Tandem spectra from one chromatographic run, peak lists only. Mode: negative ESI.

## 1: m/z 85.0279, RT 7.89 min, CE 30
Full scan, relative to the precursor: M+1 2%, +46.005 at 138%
55.0173,1.000
57.0330,0.444
85.0277,0.462

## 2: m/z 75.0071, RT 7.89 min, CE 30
57.1681,0.049
72.9918,0.057
75.0071,1.000

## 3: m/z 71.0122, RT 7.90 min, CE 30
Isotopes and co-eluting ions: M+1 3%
50.3685,0.032
62.9509,0.034
71.0123,1.000

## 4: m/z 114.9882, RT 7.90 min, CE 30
60.2919,1.000
74.3192,0.842
90.3064,0.887
92.4532,0.915

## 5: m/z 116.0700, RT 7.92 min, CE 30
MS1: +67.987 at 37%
89.0129,0.116
116.0702,1.000

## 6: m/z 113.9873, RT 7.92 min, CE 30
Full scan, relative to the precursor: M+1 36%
84.7693,0.554
86.0315,1.000
92.3346,0.565
97.2058,0.703
105.4540,0.589

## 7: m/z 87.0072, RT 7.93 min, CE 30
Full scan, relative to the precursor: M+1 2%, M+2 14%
60.7851,0.093
72.9918,0.116
80.7431,0.100
87.0072,1.000

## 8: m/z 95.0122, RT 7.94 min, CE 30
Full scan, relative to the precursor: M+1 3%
60.9235,0.983
60.9896,1.000
64.9326,0.853
67.0175,0.979
69.0205,0.959

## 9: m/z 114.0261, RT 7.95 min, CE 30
50.7306,1.000

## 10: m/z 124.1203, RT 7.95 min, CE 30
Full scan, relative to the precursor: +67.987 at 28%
79.9556,0.227
96.9119,0.115
124.1204,1.000

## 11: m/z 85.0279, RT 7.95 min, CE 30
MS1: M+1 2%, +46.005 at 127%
55.0174,0.938
65.5403,0.822
85.0278,1.000

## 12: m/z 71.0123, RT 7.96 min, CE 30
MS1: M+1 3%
56.5093,0.088
60.6353,0.102
71.0121,1.000

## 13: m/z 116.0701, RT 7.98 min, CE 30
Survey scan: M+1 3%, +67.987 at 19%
76.9639,0.117
89.0130,0.180
116.0703,1.000

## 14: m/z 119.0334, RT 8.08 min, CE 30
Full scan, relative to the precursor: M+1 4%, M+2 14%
59.0121,0.972
63.5712,0.545
68.7155,0.758
119.0331,1.000

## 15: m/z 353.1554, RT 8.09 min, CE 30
135.0435,0.144
173.0440,0.209
173.0915,0.060
179.0335,0.301
191.0547,1.000

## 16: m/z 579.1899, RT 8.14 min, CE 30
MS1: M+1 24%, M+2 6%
142.0606,0.178
199.0843,0.168
309.1579,0.206
407.2032,0.254
409.2190,1.000
439.2365,0.261
441.1913,0.589
469.2399,0.230
471.2011,0.455
579.1892,0.648

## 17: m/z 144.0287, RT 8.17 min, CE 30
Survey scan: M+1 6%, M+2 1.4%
63.4644,0.186
73.8094,0.155
100.0390,0.176
114.7983,0.153
144.0293,1.000

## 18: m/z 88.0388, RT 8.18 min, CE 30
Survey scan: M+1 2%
68.5314,0.023
88.0388,1.000

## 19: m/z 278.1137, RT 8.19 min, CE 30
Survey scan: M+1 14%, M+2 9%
70.0284,0.097
71.0235,0.326
96.0076,0.276
114.0180,0.564
116.0697,0.377
146.0600,0.085
163.0869,0.093
177.1514,0.054
260.1030,1.000
278.1153,0.635

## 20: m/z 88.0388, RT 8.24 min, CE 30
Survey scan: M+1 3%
52.5257,0.044
66.6964,0.044
70.5841,0.044
88.0387,1.000

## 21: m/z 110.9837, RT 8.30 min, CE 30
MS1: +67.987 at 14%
78.9575,1.000

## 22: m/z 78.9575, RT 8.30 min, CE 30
68.9393,0.005
78.9575,1.000

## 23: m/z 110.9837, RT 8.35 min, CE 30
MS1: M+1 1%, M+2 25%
78.9575,1.000

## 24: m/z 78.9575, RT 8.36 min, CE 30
78.9575,1.000

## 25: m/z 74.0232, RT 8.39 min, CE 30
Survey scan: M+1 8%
56.4266,0.025
58.4677,0.026
63.8140,0.027
70.3211,0.024
74.0232,1.000

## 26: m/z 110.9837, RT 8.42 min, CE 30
78.9575,1.000

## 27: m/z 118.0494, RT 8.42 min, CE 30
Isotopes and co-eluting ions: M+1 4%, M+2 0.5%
72.0076,0.431
74.0232,1.000
118.0490,0.158

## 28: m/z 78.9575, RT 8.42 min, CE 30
65.9550,0.007
78.9575,1.000

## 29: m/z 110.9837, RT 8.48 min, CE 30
78.9575,1.000

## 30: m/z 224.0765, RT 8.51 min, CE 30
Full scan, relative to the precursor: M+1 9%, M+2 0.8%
87.7415,0.857
91.6186,0.920
157.9681,1.000

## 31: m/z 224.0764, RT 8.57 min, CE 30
59.9756,0.676
76.9017,0.711
94.0816,0.739
137.9372,0.645
185.1985,0.772
201.2125,1.000
218.9884,0.665

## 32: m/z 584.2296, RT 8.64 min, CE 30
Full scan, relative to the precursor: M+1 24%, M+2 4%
114.0546,0.302
127.0495,0.090
242.1136,1.000

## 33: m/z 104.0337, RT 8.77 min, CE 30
72.0075,0.427
74.0232,1.000
104.0337,0.293

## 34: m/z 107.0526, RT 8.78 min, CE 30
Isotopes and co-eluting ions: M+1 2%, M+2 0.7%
73.0138,0.405
75.0294,1.000
107.0525,0.323

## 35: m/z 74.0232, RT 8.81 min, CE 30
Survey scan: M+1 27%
74.0232,1.000

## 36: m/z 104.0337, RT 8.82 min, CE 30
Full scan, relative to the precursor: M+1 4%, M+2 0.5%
72.0075,0.465
74.0232,1.000
104.0337,0.249

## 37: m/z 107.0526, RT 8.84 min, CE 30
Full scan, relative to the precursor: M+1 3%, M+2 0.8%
50.5814,0.048
67.3861,0.050
73.0138,0.427
75.0295,1.000
107.0526,0.427

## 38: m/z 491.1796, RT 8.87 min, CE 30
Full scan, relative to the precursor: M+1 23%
105.0733,0.134
130.0463,0.072
131.0525,0.093
149.0441,0.137
149.0632,1.000

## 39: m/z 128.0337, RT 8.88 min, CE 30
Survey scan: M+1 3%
58.4318,0.051
61.7664,0.058
62.8486,0.054
85.2788,0.049
90.1552,0.048
97.9651,0.047
128.0336,1.000

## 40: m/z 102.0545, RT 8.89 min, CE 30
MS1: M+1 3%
80.6729,0.094
86.2147,0.096
87.6246,0.109
102.0546,1.000

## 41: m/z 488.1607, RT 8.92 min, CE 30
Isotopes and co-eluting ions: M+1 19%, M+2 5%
102.0544,0.137
128.0338,0.183
146.0443,1.000

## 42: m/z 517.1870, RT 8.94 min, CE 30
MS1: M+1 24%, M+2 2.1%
74.0233,0.047
88.0388,0.102
131.0446,0.311
145.0603,0.356
175.0710,1.000

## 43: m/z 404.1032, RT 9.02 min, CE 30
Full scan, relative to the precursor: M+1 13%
61.9868,1.000
242.1138,0.071

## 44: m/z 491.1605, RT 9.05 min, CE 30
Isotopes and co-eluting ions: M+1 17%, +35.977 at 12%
59.0123,0.096
131.0333,0.070
149.0440,1.000

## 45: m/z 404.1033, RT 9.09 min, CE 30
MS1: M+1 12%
61.9868,1.000
242.1138,0.170

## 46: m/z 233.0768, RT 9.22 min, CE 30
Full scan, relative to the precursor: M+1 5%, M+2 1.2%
59.0122,0.160
71.0122,0.153
73.0391,0.363
88.0388,0.412
115.0022,0.425
117.0655,0.335
118.0494,0.430
145.0604,0.929
173.0442,0.483
233.0779,1.000

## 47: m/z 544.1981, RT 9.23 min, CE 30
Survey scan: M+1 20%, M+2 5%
74.0231,0.247
140.0816,0.056
141.0651,0.071
202.0820,1.000

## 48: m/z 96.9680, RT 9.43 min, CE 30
78.9575,1.000
96.9680,0.133

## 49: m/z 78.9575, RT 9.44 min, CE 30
59.0394,0.011
78.9575,1.000

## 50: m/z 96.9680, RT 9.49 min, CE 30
78.9575,1.000
96.9681,0.140

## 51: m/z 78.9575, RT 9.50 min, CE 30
51.0311,0.007
78.9575,1.000

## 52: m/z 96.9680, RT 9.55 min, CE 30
78.9575,1.000
96.9681,0.141

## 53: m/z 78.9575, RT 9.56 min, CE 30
76.1007,0.011
78.9574,1.000

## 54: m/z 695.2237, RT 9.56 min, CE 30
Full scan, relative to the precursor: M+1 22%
191.0546,1.000

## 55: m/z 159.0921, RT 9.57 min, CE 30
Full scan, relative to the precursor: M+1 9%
82.0900,0.018
96.0629,0.122
97.0692,0.080
112.0799,0.023
115.1020,0.121
140.0528,0.115
141.0591,0.090
159.0919,1.000

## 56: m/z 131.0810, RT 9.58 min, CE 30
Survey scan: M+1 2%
50.6033,0.036
53.1634,0.031
56.9018,0.038
74.4260,0.032
85.4658,0.032
95.5791,0.038
107.3023,0.035
131.0810,1.000

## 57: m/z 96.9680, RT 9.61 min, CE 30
78.9575,1.000
96.9681,0.126

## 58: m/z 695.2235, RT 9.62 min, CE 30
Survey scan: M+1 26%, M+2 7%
191.0547,1.000

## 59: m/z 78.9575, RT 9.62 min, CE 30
66.7179,0.017
70.2529,0.017
78.9574,1.000

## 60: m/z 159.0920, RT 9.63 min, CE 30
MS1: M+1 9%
73.0135,0.027
74.0199,0.021
96.0631,0.152
97.0692,0.077
115.1022,0.115
130.9826,0.021
139.0459,0.017
140.0528,0.136
141.0593,0.131
159.0919,1.000

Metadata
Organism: Homo sapiens
Acquired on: Thermo Q Exactive Plus Orbitrap
Study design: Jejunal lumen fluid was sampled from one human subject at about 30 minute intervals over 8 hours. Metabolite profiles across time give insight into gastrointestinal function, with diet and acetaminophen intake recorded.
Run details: material: jejunum lumen supernatant; time: time point 11; method: HILIC, negative mode; factor: Time point 11
Dataset: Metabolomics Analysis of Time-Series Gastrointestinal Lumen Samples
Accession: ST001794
